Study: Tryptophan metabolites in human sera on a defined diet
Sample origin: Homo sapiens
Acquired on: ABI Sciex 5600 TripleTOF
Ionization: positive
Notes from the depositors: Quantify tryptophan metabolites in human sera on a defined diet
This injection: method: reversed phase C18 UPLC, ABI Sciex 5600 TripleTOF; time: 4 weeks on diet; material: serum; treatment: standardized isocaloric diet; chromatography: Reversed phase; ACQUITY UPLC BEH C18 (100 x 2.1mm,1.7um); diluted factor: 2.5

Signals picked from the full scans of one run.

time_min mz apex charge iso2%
5.98 121.075 9.9e1 - -
5.98 149.073 9.1e1 - -
5.98 221.138 9.0e1 - -
5.98 194.102 8.7e1 - -
5.98 154.980 6.8e1 - -
5.98 138.000 5.8e1 - -
5.98 102.961 3.7e1 - -
6.02 145.943 5.1e2 - -
6.02 111.089 4.7e2 - -
6.02 139.087 3.7e2 - -
6.02 127.122 3.6e2 - -
6.02 371.143 3.5e2 - -
6.02 166.102 3.4e2 - -
6.02 220.135 3.3e2 - -
6.02 205.108 3.2e2 - -
6.02 126.065 3.0e2 - -
6.02 130.061 2.9e2 - -
6.02 373.191 2.8e2 - -
6.02 83.091 2.8e2 - -
6.02 117.969 2.6e2 - -
6.02 241.277 2.0e2 - -
6.02 341.131 1.9e2 - -
6.02 155.015 1.6e2 - -
6.02 96.051 1.6e2 - -
6.02 113.070 1.5e2 - -
6.02 257.165 1.5e2 - -
6.02 138.066 1.3e2 - -
6.02 165.074 1.3e2 - -
6.02 135.129 1.2e2 - -
6.02 239.261 1.1e2 - -
6.02 102.099 1.1e2 - -
6.02 171.167 1.0e2 - -
6.02 82.019 1.0e2 - -
6.02 270.308 9.1e1 - -
6.02 241.908 7.6e1 - -
6.02 95.056 6.7e1 - -
6.02 163.126 6.3e1 - -
6.06 137.108 5.7e2 - -
6.06 119.096 4.8e2 - -
6.06 95.092 2.9e2 - -
6.06 91.061 2.4e2 - -
6.06 217.213 2.3e2 - -
6.06 81.075 2.2e2 - -
6.06 97.072 1.9e2 - -
6.06 211.119 8.9e1 - -
6.06 70.996 7.0e1 - -
6.06 85.070 6.3e1 - -
6.10 179.123 7.5e2 - -
6.10 183.119 5.2e2 - -
6.10 271.078 4.9e2 - -
6.10 215.149 4.8e2 - -
6.10 151.124 3.6e2 - -
6.10 191.125 3.0e2 - -
6.10 99.976 2.3e2 - -
6.10 347.206 2.0e2 - -
6.10 178.141 1.8e2 - -
6.10 275.189 1.8e2 - -
6.10 145.968 1.2e2 - -
6.10 132.077 9.3e1 - -
6.10 177.071 6.0e1 - -
6.10 174.129 5.4e1 - -
6.14 223.155 1.4e2 - -
6.14 75.049 5.5e1 - -
6.14 56.015 4.9e1 - -
6.14 72.086 4.6e1 - -
6.17 224.149 7.7e2 - -
6.17 186.239 7.5e2 1 -
6.17 125.071 7.3e2 - -
6.17 225.134 3.0e2 - -
6.17 209.138 2.1e2 - -
6.17 265.131 2.0e2 - -
6.17 107.094 1.4e2 - -
6.17 141.994 1.2e2 - -
6.17 103.963 1.1e2 - -
6.17 261.155 9.8e1 - -
6.17 200.095 6.2e1 - -
6.17 160.112 5.6e1 - -
6.21 218.046 2.8e2 - -
6.21 79.060 6.9e1 - -
6.25 125.107 7.6e2 - -
6.25 139.088 5.0e2 - -
6.25 113.972 4.6e2 - -
6.25 126.976 4.1e2 - -
6.25 171.117 4.0e2 1 -
6.25 253.205 3.6e2 - -
6.25 143.119 3.5e2 - -
6.25 167.123 3.3e2 - -
6.25 99.050 2.8e2 - -
6.25 371.355 2.3e2 - -
6.25 255.082 2.1e2 - -
6.25 130.098 2.0e2 - -
6.25 203.073 1.9e2 - -
6.25 112.086 1.8e2 - -
6.25 101.948 1.7e2 - -
6.25 225.983 1.6e2 - -
6.25 113.116 1.6e2 - -
6.25 150.104 1.5e2 - -
6.25 110.018 1.4e2 - -
6.25 221.141 1.1e2 - -
6.25 86.066 9.2e1 - -
